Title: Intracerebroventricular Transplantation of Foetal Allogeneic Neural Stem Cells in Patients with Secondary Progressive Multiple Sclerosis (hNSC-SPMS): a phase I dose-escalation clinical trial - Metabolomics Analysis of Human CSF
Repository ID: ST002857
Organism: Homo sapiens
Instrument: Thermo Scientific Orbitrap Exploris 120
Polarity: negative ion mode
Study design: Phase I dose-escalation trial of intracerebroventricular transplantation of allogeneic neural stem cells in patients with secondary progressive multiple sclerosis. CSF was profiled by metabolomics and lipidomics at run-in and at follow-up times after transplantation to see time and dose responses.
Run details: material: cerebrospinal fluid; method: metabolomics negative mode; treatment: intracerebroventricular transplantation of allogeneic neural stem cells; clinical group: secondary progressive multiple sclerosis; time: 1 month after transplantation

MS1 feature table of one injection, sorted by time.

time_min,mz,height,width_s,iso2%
2.35,403.3249,2.3e5,6,-
2.35,469.2831,2.3e5,6,-
2.35,470.2611,2.1e5,8,-
2.35,367.2222,2.0e5,7,-
2.35,426.1884,1.8e5,4,-
2.35,817.1576,1.6e5,5,-
2.35,806.1047,1.5e5,4,-
2.35,387.2935,1.3e5,3,-
2.35,709.0923,1.2e5,3,-
2.35,535.4028,1.2e5,5,-
2.35,795.1654,1.0e5,3,-
2.35,701.5948,1.0e5,1,-
2.35,907.2076,1.0e5,4,-
2.35,585.5285,9.9e4,3,-
2.35,613.5592,9.6e4,3,-
2.35,821.5670,9.2e4,4,-
2.35,155.8742,8.9e4,2,-
2.35,594.3764,8.1e4,3,-
2.35,412.1715,7.4e4,3,-
2.35,744.5538,7.4e4,2,-
2.35,948.1807,7.3e4,3,-
2.35,404.2922,6.6e4,3,-
2.35,421.2989,6.2e4,3,-
2.35,449.0977,9.6e5,1,-
2.35,507.0308,7.8e5,1,-
2.35,413.0154,6.8e5,1,-
2.35,357.0134,5.2e5,1,-
2.35,436.0410,4.4e5,1,-
2.35,377.0387,4.3e5,1,-
2.35,437.1279,4.1e5,1,-
2.35,282.9951,2.3e5,1,-
2.35,116.9724,1.3e5,3,-
2.35,313.0422,1.1e5,3,-
2.35,581.0497,1.0e5,3,-
2.35,147.9588,1.0e5,4,-
2.36,371.0659,1.4e6,3,-
2.36,315.0578,1.7e5,3,-
2.36,217.8540,1.6e5,7,-
2.36,497.0929,1.4e5,5,-
2.36,650.0895,1.3e5,1,-
2.36,440.0689,1.2e5,2,-
2.36,255.0877,1.0e5,5,-
2.36,147.9465,8.4e4,4,-
2.36,224.8034,7.9e4,4,-
2.36,279.1637,7.6e4,5,-
2.36,389.0402,7.3e5,1,20
2.36,515.0670,4.4e5,1,-
2.36,82.9542,3.3e5,9,-
2.36,368.2655,2.9e5,5,-
2.36,441.0657,2.3e5,2,-
2.36,391.1255,1.6e5,2,-
2.36,344.1743,1.0e5,5,-
2.36,352.2015,1.0e5,3,-
2.36,534.3539,1.0e5,4,-
2.36,275.0544,9.7e4,4,-
2.36,241.0720,9.2e4,1,-
2.36,129.0193,7.2e4,2,-
2.37,366.2685,6.4e5,6,-
2.37,515.4502,5.8e5,1,-
2.37,945.1830,4.0e5,4,37
2.37,510.3650,3.9e5,5,-
2.37,463.1131,2.9e5,2,-
2.37,237.0440,1.4e5,1,-
2.37,119.9329,7.1e4,1,-
2.37,537.3841,7.0e4,2,-
2.37,179.0563,6.6e4,4,-
2.37,803.1604,2.0e5,2,47
2.37,300.0257,5.6e5,3,-
2.37,559.0387,4.6e5,1,-
2.37,669.1748,3.1e5,4,35
2.37,561.0357,3.0e5,1,-
2.37,789.1444,2.2e5,2,-
2.37,586.0578,1.7e5,1,-
2.37,441.2630,1.4e5,4,-
2.37,135.0425,8.9e4,1,-
2.37,257.1758,8.7e4,3,-
2.38,599.0603,8.4e5,1,-
2.38,806.1349,4.9e5,2,49
2.38,247.1703,4.2e5,1,-
2.38,136.8632,3.8e5,4,-
2.38,536.3808,1.7e5,7,-
2.38,445.1125,1.6e5,1,-
2.38,512.3619,1.6e5,4,-
2.38,342.1727,1.4e5,5,-
2.38,201.9575,1.1e5,5,-
2.38,134.0473,1.0e5,1,-
2.38,433.3170,1.1e6,1,-
2.38,519.1036,9.2e5,3,28
2.38,409.2725,7.6e5,1,-
2.38,419.3016,4.0e5,1,-
2.38,411.2699,2.7e5,2,-
2.38,507.0492,8.8e4,2,-
2.39,297.2435,1.5e5,4,-
2.39,587.3392,1.3e5,5,-
2.39,651.0868,1.2e5,1,-
2.39,239.0775,3.6e5,9,-
2.39,103.0037,2.6e5,3,-
2.39,649.0888,2.0e5,1,-
2.39,180.0337,1.9e5,2,-
2.39,88.0040,1.3e5,5,-
2.40,450.0930,1.1e6,1,-
2.40,74.9908,9.5e5,1,-
2.40,169.0344,6.1e5,1,-
2.40,134.8662,5.6e5,29,-
2.40,247.0440,5.4e5,1,-
2.40,477.1288,3.6e5,1,-
2.40,359.0474,3.1e5,2,-
2.40,282.9951,3.1e5,2,-
2.40,160.9374,2.9e5,4,-
2.40,167.0200,2.8e5,1,-
2.40,672.1495,2.1e5,3,-
2.40,74.9901,2.1e5,2,-
2.40,507.0853,1.7e5,3,-
2.40,655.1592,1.3e5,4,-
2.40,595.1017,8.0e5,3,25
2.40,645.1303,6.3e5,4,68
2.40,168.9893,1.9e5,2,-
2.40,611.3836,1.7e5,3,-
2.40,271.2279,1.7e5,2,-
2.40,843.5948,1.6e5,7,-
2.41,431.3014,1.4e6,1,-
2.41,407.2570,8.5e5,1,-
2.41,236.0962,2.3e5,8,-
2.41,100.9336,1.4e5,7,-
2.41,379.2159,1.3e5,2,-
2.41,389.2923,4.4e5,3,-
2.41,217.8540,1.4e5,2,-
2.41,433.0664,1.3e6,1,-
2.41,503.0653,1.1e6,1,-
2.41,523.1165,9.9e5,1,-
2.41,445.0848,8.9e5,1,-
2.41,228.9661,8.7e5,1,-
2.41,302.0050,7.0e5,1,-
2.41,303.0026,6.7e5,1,-
2.41,313.0422,6.5e5,1,-
2.41,392.3094,2.1e5,1,-
2.41,117.9321,1.4e5,1,-
2.41,525.0592,1.4e5,2,-
2.42,858.0935,1.7e5,1,-
2.42,637.0338,1.4e6,2,-
2.42,581.1039,1.4e6,1,21
2.42,539.0933,1.3e6,1,28
2.42,437.0249,1.3e6,1,-
2.42,495.0489,9.0e5,1,-
2.42,453.0362,6.4e5,1,-
2.42,387.0607,5.0e5,1,-
2.42,467.0541,4.0e5,1,-
2.42,305.9636,4.0e5,2,-
2.42,531.0463,3.1e5,1,-
2.42,639.0325,2.9e5,2,-
2.42,662.0559,2.7e5,2,-
2.42,411.1697,1.5e5,2,-
2.43,466.0896,3.0e5,2,-
2.43,645.0663,2.2e5,2,-
2.43,804.1061,1.8e5,1,-
2.43,823.1162,1.4e5,1,-
2.44,136.8632,4.6e5,4,-
2.44,583.0290,3.3e5,2,-
2.44,506.0515,2.9e5,4,-
2.44,773.2041,2.6e5,3,-
2.44,786.0529,1.7e5,2,-
2.44,150.9888,1.4e5,3,-
2.44,743.1936,1.3e6,3,58
2.44,205.1597,1.3e6,1,-
2.44,168.0373,1.0e6,3,-
2.44,74.9907,9.9e5,2,-
2.44,250.1448,9.8e5,1,-
2.44,433.3171,8.6e5,1,-
2.44,317.0723,7.1e5,3,-
2.44,211.0464,4.7e5,3,-
2.44,226.0654,4.0e5,2,-
2.44,118.9183,3.4e5,4,-
2.44,365.1641,2.8e5,4,-
2.44,771.1877,1.6e5,2,-
2.45,573.0909,1.1e6,4,59
2.45,638.0345,6.3e5,3,-
2.45,300.0258,5.9e5,1,-
2.45,726.1785,5.0e5,2,-
2.45,316.0570,4.9e5,2,-
2.45,93.0014,3.7e5,4,-
2.45,583.1193,3.1e5,1,-
2.45,317.0547,2.8e5,4,-
2.45,243.0533,2.4e5,3,-
2.45,359.0840,2.4e5,4,-
2.45,135.9710,1.9e5,15,-
2.45,749.1157,1.8e5,2,-
2.45,168.0447,1.5e5,2,-
2.45,247.0437,1.2e5,2,-
2.45,579.0639,1.4e6,1,-
2.45,378.0027,8.0e5,1,-
2.45,452.0399,7.3e5,1,-
2.45,604.0859,7.0e5,1,-
2.45,241.0390,6.6e5,2,-
2.45,524.0795,6.0e5,1,-
2.45,601.1108,5.0e5,1,-
2.45,167.0201,1.0e5,4,-
2.46,92.0216,1.0e6,3,-
2.46,93.0188,6.2e5,2,-
2.46,657.0664,1.4e5,2,-
2.46,134.8947,1.5e6,7,-
2.46,509.1009,1.4e6,1,-
2.46,433.0663,1.3e6,1,-
2.46,224.0317,1.3e6,3,-
2.46,523.0620,1.1e6,1,26
2.46,523.1165,8.6e5,1,-
2.46,228.9661,8.6e5,1,-
2.46,745.1186,8.6e5,3,57
2.46,302.0049,7.9e5,1,-
2.46,445.0847,7.0e5,1,-
2.46,99.9257,5.4e5,1,-
2.46,136.8917,4.9e5,3,-
2.46,781.0946,4.4e5,2,106
2.46,560.0394,2.9e5,2,-
2.46,201.9574,2.8e5,3,-
2.46,583.0833,2.1e5,2,-
2.46,159.9425,1.9e5,5,-
2.46,562.0362,1.4e5,3,-
2.46,462.1165,1.1e5,7,-
2.46,134.8647,9.1e5,34,-
2.46,407.2570,8.7e5,1,-
2.46,431.3014,7.7e5,1,-
2.46,242.0560,6.7e5,3,-
2.46,421.3091,4.7e5,2,-
2.46,135.8948,2.0e5,3,-
2.46,774.2046,1.8e5,2,-
2.46,423.3063,1.7e5,1,-
2.46,611.3836,1.7e5,3,-
2.46,953.1215,1.6e5,2,-
2.47,445.3535,1.0e6,3,-
2.47,883.3502,8.9e5,1,-
2.47,529.4659,7.7e5,1,-
2.47,505.0515,7.5e5,2,-
2.47,597.0812,4.6e5,1,-
2.47,655.0679,3.5e5,3,-
2.47,633.0577,2.5e5,1,-
2.47,507.0487,2.0e5,1,-
2.47,731.0666,1.2e6,2,40
2.47,299.2592,4.8e5,2,-
2.47,859.0907,4.6e5,3,-
2.47,857.0926,3.8e5,3,-
2.47,431.3378,3.1e5,3,-
2.47,821.1159,2.2e5,5,-
2.47,217.8540,1.7e5,6,-
2.47,943.1837,1.3e5,5,-
2.48,125.9003,1.6e5,3,-
2.48,444.2447,1.2e5,7,-
2.48,93.0204,1.1e5,1,-
2.48,134.0472,9.1e4,5,-
2.48,430.1029,1.9e5,1,-
2.48,309.1744,1.2e5,1,-
2.48,818.1587,9.7e4,4,-
2.49,316.0568,5.2e5,1,-
2.49,371.0659,4.1e5,4,-
2.49,659.0270,4.1e5,1,-
2.49,785.0537,2.9e5,1,-
2.49,301.0409,2.1e5,1,-
2.49,776.2025,2.0e5,1,-
2.49,477.1287,1.0e5,2,-
2.49,427.0673,6.7e5,2,-
2.49,375.0246,3.0e5,7,-
2.49,357.0682,2.8e5,1,-
2.49,775.2020,2.3e5,4,-
2.49,256.2363,1.4e5,5,-
2.49,817.1579,1.0e5,4,-
2.49,449.0985,7.7e4,3,-
2.50,450.0929,4.9e5,2,-
2.50,463.1133,2.6e5,1,-
2.50,777.1999,1.6e5,1,-
2.50,379.0503,1.2e5,1,-
2.50,149.0608,8.6e4,2,-
2.50,794.5474,8.1e4,2,-
2.50,116.9724,8.1e4,5,-
2.50,226.0109,7.4e4,4,-
2.51,271.2279,2.8e5,2,-
2.51,269.2123,1.6e5,3,-
2.51,227.0043,1.5e5,2,-
2.51,93.0204,1.1e5,2,-
2.51,882.0837,8.3e4,2,-
2.51,405.3044,8.1e4,4,-
2.51,819.1579,8.0e4,2,-
2.51,539.3260,6.4e4,4,-
2.51,929.1326,1.9e5,4,98
2.51,293.1793,1.4e5,6,-
2.51,467.2322,8.3e4,3,-
2.51,284.2676,8.2e4,5,-
2.51,559.0387,7.9e5,1,58
2.51,510.0597,4.5e5,1,-
2.51,487.0342,4.0e5,2,-
2.51,536.3809,2.2e5,5,-
2.51,418.3439,1.5e5,5,-
2.51,340.2032,1.1e5,5,-
2.51,933.1289,1.0e5,2,-
2.51,946.1826,9.4e4,4,-
2.51,535.1350,8.1e4,2,-
2.52,341.1740,1.3e6,6,40
2.52,357.0137,1.3e6,2,15
2.52,351.2028,1.0e6,5,-
2.52,445.0847,7.5e5,2,-
2.52,259.1191,5.0e5,1,-
2.52,277.1298,3.5e5,1,-
2.52,451.0573,3.3e5,2,-
2.52,226.0073,2.8e5,3,-
2.52,506.0513,2.5e5,1,-
2.52,385.1459,2.4e5,1,-
2.52,613.0756,2.4e5,1,-
2.52,723.1083,2.3e5,1,-
2.52,725.1050,2.2e5,1,-
2.52,417.3221,2.1e5,7,-
2.52,520.3937,2.1e5,5,-
2.52,803.5636,2.1e5,6,-
2.52,403.3248,1.5e5,5,-
2.52,673.0785,1.4e5,2,-
2.52,467.1234,1.3e5,3,-
2.52,100.9336,1.3e5,6,-
2.52,629.4971,1.3e5,1,-
2.52,353.1999,1.2e5,3,-
2.52,593.1224,1.2e5,6,-
2.52,349.1691,1.1e5,1,-
2.52,594.3754,1.0e5,4,-
2.52,709.0560,1.0e5,2,-
2.52,535.4129,9.8e4,5,-
2.52,281.2486,9.4e4,5,-
2.52,820.5620,9.4e4,3,-
2.52,793.5351,9.1e4,2,-
2.52,534.3545,8.6e4,5,-
2.52,881.0836,8.6e4,2,-
2.52,408.2690,8.5e4,4,-
2.52,372.0655,8.4e4,4,-
2.52,527.2538,7.8e4,3,-
2.52,586.5314,7.7e4,4,-
2.52,896.1838,7.1e4,1,-
2.52,869.6110,7.0e4,4,-
2.52,241.0721,6.8e4,2,-
2.52,263.2016,7.1e5,1,-
2.52,597.0811,6.1e5,2,23
2.52,555.4816,5.9e5,1,-
2.52,633.0576,3.1e5,1,85
2.52,672.1491,2.8e5,2,31
2.52,537.1142,2.6e5,2,-
2.52,299.2017,2.5e5,1,-
2.52,351.0522,1.4e5,5,-
2.52,574.0914,1.3e5,2,-
2.52,392.3171,1.3e5,3,-
2.52,93.0206,1.1e5,3,-
2.52,171.1391,1.1e5,4,-
2.52,944.1848,1.0e5,5,-
2.52,485.2709,1.0e5,5,-
2.52,965.1951,9.4e4,4,-
2.52,902.5218,8.5e4,5,-
2.52,509.0277,7.3e4,2,-
2.52,732.1158,6.7e4,3,-
2.53,579.1247,4.6e5,2,24
2.53,221.1215,3.5e5,6,-
2.53,101.0244,2.3e5,6,-
2.53,565.1089,1.6e5,2,-
2.53,600.1099,1.0e5,2,-
2.53,819.1362,9.5e4,2,83
2.53,126.9359,8.1e4,4,-
2.53,877.1790,7.3e4,3,-
2.53,119.0350,7.0e4,4,-
2.53,417.3406,5.2e5,5,-
2.53,65.0145,4.1e5,6,-
2.53,669.1207,3.8e5,2,44
2.53,392.3094,3.1e5,5,-
2.53,449.2945,2.8e5,8,-
2.53,166.9937,2.3e5,14,-
2.53,377.3004,1.9e5,2,-
2.53,306.1967,1.8e5,6,-
2.53,329.2883,1.6e5,4,-
2.53,707.0943,1.5e5,4,-
2.53,352.2064,1.3e5,5,-
2.53,474.3880,1.2e5,4,-
2.53,594.1229,1.1e5,4,-
2.53,525.2012,9.9e4,6,-
2.53,535.0985,8.0e4,2,-
2.53,127.8973,7.7e4,2,-
2.54,391.3149,9.7e5,5,-
2.54,512.3618,2.0e5,3,-
2.54,705.0971,1.9e5,3,-
2.54,403.2885,1.8e5,5,-
2.54,706.0973,1.6e5,2,-
2.54,372.2941,9.7e4,5,-
2.54,597.3680,7.3e4,3,-
2.54,248.5817,1.4e5,4,-
2.54,535.4027,1.2e5,4,-
2.54,597.0982,9.6e4,3,-
2.54,149.0608,7.0e4,2,-
2.54,778.5757,6.4e4,2,-
2.55,575.0703,1.3e6,1,64
2.55,557.0595,1.2e6,1,66
2.55,602.0891,4.6e5,1,-
2.55,659.0815,4.6e5,1,40
2.55,662.0559,4.0e5,1,-
2.55,377.0037,3.5e5,1,-
2.55,761.3280,3.0e5,1,-
2.55,645.0659,2.4e5,1,-
2.55,595.1019,2.3e5,2,-
2.55,701.5940,9.5e4,4,-
2.55,537.3833,9.5e4,2,-
2.55,227.2018,8.3e4,3,-
